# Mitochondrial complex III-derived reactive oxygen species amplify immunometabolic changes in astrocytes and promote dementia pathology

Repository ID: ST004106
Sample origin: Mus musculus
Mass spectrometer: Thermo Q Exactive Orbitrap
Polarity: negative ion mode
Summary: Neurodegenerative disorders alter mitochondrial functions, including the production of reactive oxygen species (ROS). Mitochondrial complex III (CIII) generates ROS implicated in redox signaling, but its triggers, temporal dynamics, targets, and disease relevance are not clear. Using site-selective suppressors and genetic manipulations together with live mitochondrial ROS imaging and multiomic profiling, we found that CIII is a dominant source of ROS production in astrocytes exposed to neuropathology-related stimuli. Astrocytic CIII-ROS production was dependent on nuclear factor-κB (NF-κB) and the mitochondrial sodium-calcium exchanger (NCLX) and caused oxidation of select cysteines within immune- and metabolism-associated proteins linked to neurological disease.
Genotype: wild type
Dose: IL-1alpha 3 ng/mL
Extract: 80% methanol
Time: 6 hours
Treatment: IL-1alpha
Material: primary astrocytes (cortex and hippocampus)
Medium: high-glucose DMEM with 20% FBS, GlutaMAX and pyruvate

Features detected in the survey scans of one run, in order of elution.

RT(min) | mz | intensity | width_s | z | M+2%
2.32 | 196.063 | 2.5e5 | 4 | - | -
2.32 | 207.089 | 2.5e5 | 6 | - | -
2.32 | 187.074 | 2.5e5 | 4 | - | -
2.32 | 108.020 | 2.5e5 | 5 | - | -
2.32 | 146.047 | 2.4e5 | 4 | - | -
2.32 | 176.094 | 2.4e5 | 5 | - | -
2.32 | 252.100 | 2.4e5 | 4 | - | -
2.32 | 179.094 | 2.4e5 | 5 | - | -
2.32 | 164.058 | 2.4e5 | 4 | - | -
2.32 | 231.100 | 2.4e5 | 6 | - | -
2.32 | 153.067 | 2.3e5 | 5 | - | -
2.32 | 169.052 | 2.3e5 | 4 | - | -
2.32 | 187.099 | 2.3e5 | 5 | - | -
2.32 | 117.046 | 2.2e5 | 5 | - | -
2.32 | 215.094 | 2.2e5 | 10 | - | -
2.32 | 266.116 | 2.2e5 | 10 | - | -
2.32 | 224.094 | 2.1e5 | 10 | - | -
2.32 | 111.056 | 2.1e5 | 5 | - | -
2.32 | 242.105 | 2.1e5 | 10 | - | -
2.32 | 200.058 | 2.0e5 | 4 | - | -
2.32 | 82.030 | 2.0e5 | 35 | - | -
2.32 | 220.084 | 1.9e5 | 10 | - | -
2.32 | 199.062 | 1.9e5 | 10 | - | -
2.32 | 176.057 | 1.9e5 | 4 | - | -
2.32 | 139.062 | 1.9e5 | 6 | - | -
2.32 | 221.104 | 1.9e5 | 5 | - | -
2.32 | 197.083 | 1.8e5 | 4 | - | -
2.32 | 246.099 | 1.7e5 | 9 | - | -
2.32 | 232.084 | 1.7e5 | 10 | - | -
2.32 | 126.067 | 1.7e5 | 5 | - | -
2.32 | 94.041 | 1.7e5 | 5 | - | -
2.32 | 181.073 | 1.6e5 | 5 | - | -
2.32 | 190.062 | 1.6e5 | 5 | - | -
2.32 | 213.078 | 1.5e5 | 10 | - | -
2.32 | 115.030 | 1.5e5 | 5 | - | -
2.32 | 188.083 | 1.5e5 | 10 | - | -
2.32 | 226.110 | 1.5e5 | 10 | - | -
2.32 | 203.069 | 1.5e5 | 9 | - | -
2.32 | 169.062 | 1.5e5 | 13 | - | -
2.32 | 217.073 | 1.5e5 | 5 | - | -
2.32 | 155.036 | 1.5e5 | 9 | - | -
2.32 | 231.089 | 1.5e5 | 10 | - | -
2.32 | 226.073 | 1.5e5 | 6 | - | -
2.32 | 182.047 | 1.4e5 | 5 | - | -
2.32 | 269.115 | 1.4e5 | 10 | - | -
2.32 | 264.100 | 1.4e5 | 10 | - | -
2.32 | 194.093 | 1.3e5 | 11 | - | -
2.32 | 137.055 | 1.3e5 | 8 | - | -
2.32 | 160.088 | 1.3e5 | 5 | - | -
2.32 | 233.104 | 1.3e5 | 9 | - | -
2.32 | 112.052 | 1.3e5 | 5 | - | -
2.32 | 170.047 | 1.3e5 | 6 | - | -
2.32 | 258.099 | 1.3e5 | 10 | - | -
2.32 | 149.035 | 1.2e5 | 13 | - | -
2.32 | 167.057 | 1.2e5 | 6 | - | -
2.32 | 149.072 | 1.2e5 | 5 | - | -
2.32 | 206.068 | 1.2e5 | 8 | - | -
2.32 | 176.046 | 1.2e5 | 6 | - | -
2.32 | 203.057 | 1.2e5 | 5 | - | -
2.32 | 227.068 | 1.2e5 | 9 | - | -
2.32 | 199.098 | 1.1e5 | 8 | - | -
2.32 | 129.046 | 9.9e4 | 6 | - | -
2.32 | 222.078 | 9.5e4 | 10 | - | -
2.32 | 125.047 | 9.3e4 | 5 | - | -
2.32 | 196.073 | 9.2e4 | 9 | - | -
2.32 | 98.036 | 9.0e4 | 5 | - | -
2.32 | 80.025 | 8.8e4 | 5 | - | -
2.32 | 210.088 | 8.5e4 | 6 | - | -
2.32 | 206.093 | 8.2e4 | 15 | - | -
2.32 | 182.057 | 8.1e4 | 14 | - | -
2.32 | 183.077 | 7.8e4 | 6 | - | -
2.32 | 281.126 | 7.7e4 | 6 | - | -
2.32 | 180.041 | 7.6e4 | 13 | - | -
2.32 | 223.083 | 7.4e4 | 11 | - | -
2.32 | 96.057 | 6.9e4 | 14 | - | -
2.32 | 197.057 | 6.8e4 | 6 | - | -
2.32 | 194.057 | 6.3e4 | 16 | - | -
2.32 | 93.046 | 5.2e4 | 25 | - | -
2.35 | 171.139 | 5.1e5 | 11 | - | -
2.35 | 95.025 | 4.2e5 | 24 | - | -
2.35 | 169.123 | 4.9e4 | 14 | - | -
2.39 | 213.149 | 1.3e5 | 18 | - | -
2.43 | 132.868 | 4.2e4 | 27 | - | -
2.43 | 167.836 | 4.2e4 | 69 | - | -
2.45 | 144.045 | 5.6e4 | 12 | - | -
2.47 | 186.078 | 5.4e5 | 5 | - | -
2.47 | 189.078 | 5.3e5 | 5 | - | -
2.47 | 162.067 | 4.9e5 | 5 | - | -
2.47 | 135.067 | 4.8e5 | 5 | - | -
2.47 | 202.073 | 4.7e5 | 5 | - | -
2.47 | 198.078 | 4.6e5 | 5 | - | -
2.47 | 146.072 | 4.2e5 | 5 | - | -
2.47 | 200.094 | 4.2e5 | 5 | - | -
2.47 | 225.089 | 4.0e5 | 5 | - | -
2.47 | 216.089 | 3.6e5 | 5 | - | -
2.47 | 131.036 | 3.4e5 | 5 | - | -
2.47 | 172.063 | 3.4e5 | 5 | - | -
2.47 | 213.089 | 3.3e5 | 5 | - | -
2.47 | 215.105 | 3.0e5 | 5 | - | -
2.47 | 187.062 | 2.9e5 | 5 | - | -
2.47 | 205.073 | 2.8e5 | 5 | - | -
2.47 | 204.089 | 2.8e5 | 5 | - | -
2.47 | 166.062 | 2.8e5 | 5 | - | -
2.47 | 185.083 | 2.7e5 | 5 | - | -
2.47 | 160.051 | 2.6e5 | 5 | - | -
2.47 | 174.078 | 2.6e5 | 5 | - | -
2.47 | 214.073 | 2.5e5 | 5 | - | -
2.47 | 201.078 | 2.5e5 | 5 | - | -
2.47 | 161.083 | 2.5e5 | 5 | - | -
2.47 | 148.063 | 2.5e5 | 5 | - | -
2.47 | 160.063 | 2.5e5 | 5 | - | -
2.47 | 212.094 | 2.4e5 | 5 | - | -
2.47 | 184.062 | 2.4e5 | 5 | - | -
2.47 | 191.094 | 2.3e5 | 5 | - | -
2.47 | 210.078 | 2.2e5 | 5 | - | -
2.47 | 255.100 | 2.2e5 | 9 | - | -
2.47 | 180.078 | 2.2e5 | 5 | - | -
2.47 | 228.089 | 2.2e5 | 6 | - | -
2.47 | 190.073 | 2.2e5 | 5 | - | -
2.47 | 192.089 | 2.1e5 | 6 | - | -
2.47 | 203.094 | 2.1e5 | 5 | - | -
2.47 | 201.089 | 2.1e5 | 6 | - | -
2.47 | 218.104 | 2.0e5 | 9 | - | -
2.47 | 217.084 | 2.0e5 | 9 | - | -
2.47 | 162.078 | 2.0e5 | 5 | - | -
2.47 | 174.067 | 1.9e5 | 5 | - | -
2.47 | 230.104 | 1.9e5 | 5 | - | -
2.47 | 188.094 | 1.9e5 | 5 | - | -
2.47 | 183.067 | 1.9e5 | 5 | - | -
2.47 | 173.047 | 1.8e5 | 5 | - | -
2.47 | 239.105 | 1.8e5 | 5 | - | -
2.47 | 158.072 | 1.7e5 | 5 | - | -
2.47 | 176.083 | 1.7e5 | 5 | - | -
2.47 | 199.073 | 1.6e5 | 5 | - | -
2.47 | 211.073 | 1.6e5 | 5 | - | -
2.47 | 237.089 | 1.5e5 | 9 | - | -
2.47 | 219.088 | 1.5e5 | 8 | - | -
2.47 | 151.062 | 1.5e5 | 5 | - | -
2.47 | 156.057 | 1.5e5 | 5 | - | -
2.47 | 149.083 | 1.4e5 | 5 | - | -
2.47 | 188.057 | 1.4e5 | 5 | - | -
2.47 | 229.084 | 1.4e5 | 6 | - | -
2.47 | 178.073 | 1.3e5 | 9 | - | -
2.47 | 196.062 | 1.3e5 | 6 | - | -
2.47 | 223.074 | 1.2e5 | 12 | - | -
2.47 | 200.057 | 1.2e5 | 5 | - | -
2.47 | 215.093 | 1.1e5 | 4 | - | -
2.47 | 152.083 | 1.1e5 | 6 | - | -
2.47 | 232.084 | 1.1e5 | 5 | - | -
2.47 | 556.324 | 1.0e5 | 10 | 1 | -
2.47 | 164.057 | 1.0e5 | 5 | - | -
2.47 | 199.062 | 9.8e4 | 4 | - | -
2.47 | 552.330 | 9.4e4 | 28 | 1 | -
2.47 | 176.093 | 9.4e4 | 8 | - | -
2.47 | 195.089 | 9.3e4 | 10 | - | -
2.47 | 234.099 | 9.2e4 | 6 | - | -
2.47 | 187.073 | 8.7e4 | 5 | - | -
2.47 | 452.278 | 6.9e4 | 14 | - | -
2.47 | 530.301 | 6.1e4 | 28 | - | -
2.47 | 187.134 | 6.1e4 | 13 | - | -
2.47 | 540.330 | 5.9e4 | 24 | - | -
2.47 | 526.314 | 5.9e4 | 21 | - | -
2.47 | 483.169 | 5.7e4 | 9 | - | -
2.47 | 478.293 | 5.1e4 | 28 | - | -
2.47 | 480.309 | 5.1e4 | 32 | - | -
2.47 | 500.278 | 4.6e4 | 28 | - | -
2.47 | 270.117 | 4.4e4 | 13 | - | -
2.47 | 790.561 | 4.2e4 | 25 | - | -
2.47 | 155.082 | 4.1e4 | 8 | - | -
2.47 | 229.181 | 3.9e4 | 13 | - | -
2.49 | 254.030 | 5.1e4 | 9 | - | -
2.49 | 187.010 | 4.3e4 | 35 | - | -
2.52 | 270.025 | 9.1e4 | 10 | - | -
2.52 | 436.283 | 6.2e4 | 28 | - | -
2.54 | 351.217 | 7.2e4 | 13 | - | -
2.54 | 199.134 | 5.5e4 | 19 | - | -
2.54 | 248.080 | 4.4e4 | 19 | - | -
2.60 | 329.190 | 5.7e4 | 12 | - | -
2.60 | 201.113 | 5.1e4 | 12 | - | -
2.62 | 498.289 | 4.2e5 | 17 | 1 | -
2.62 | 599.320 | 3.9e4 | 25 | - | -
2.65 | 215.165 | 1.0e5 | 16 | - | -
2.71 | 173.118 | 4.6e4 | 26 | - | -
2.73 | 211.097 | 1.3e5 | 12 | - | -
2.73 | 141.092 | 4.7e4 | 33 | - | -
2.82 | 351.033 | 9.6e4 | 12 | - | -
2.82 | 226.018 | 5.4e4 | 9 | - | -
2.87 | 168.103 | 6.8e4 | 8 | - | -
2.89 | 185.118 | 9.1e4 | 15 | - | -
2.89 | 281.059 | 7.6e4 | 12 | - | -
2.91 | 129.092 | 4.6e5 | 8 | 1 | -
2.91 | 171.102 | 1.9e5 | 16 | 1 | -
2.91 | 159.102 | 1.5e5 | 7 | - | -
2.91 | 201.149 | 9.6e4 | 7 | - | -
2.91 | 301.157 | 6.9e4 | 11 | - | -
2.93 | 448.306 | 3.1e5 | 12 | 1 | -
2.93 | 188.038 | 1.0e5 | 5 | - | -
2.93 | 175.097 | 1.0e5 | 5 | - | -
2.93 | 145.087 | 6.5e4 | 8 | - | -
2.93 | 245.139 | 4.1e4 | 5 | - | -
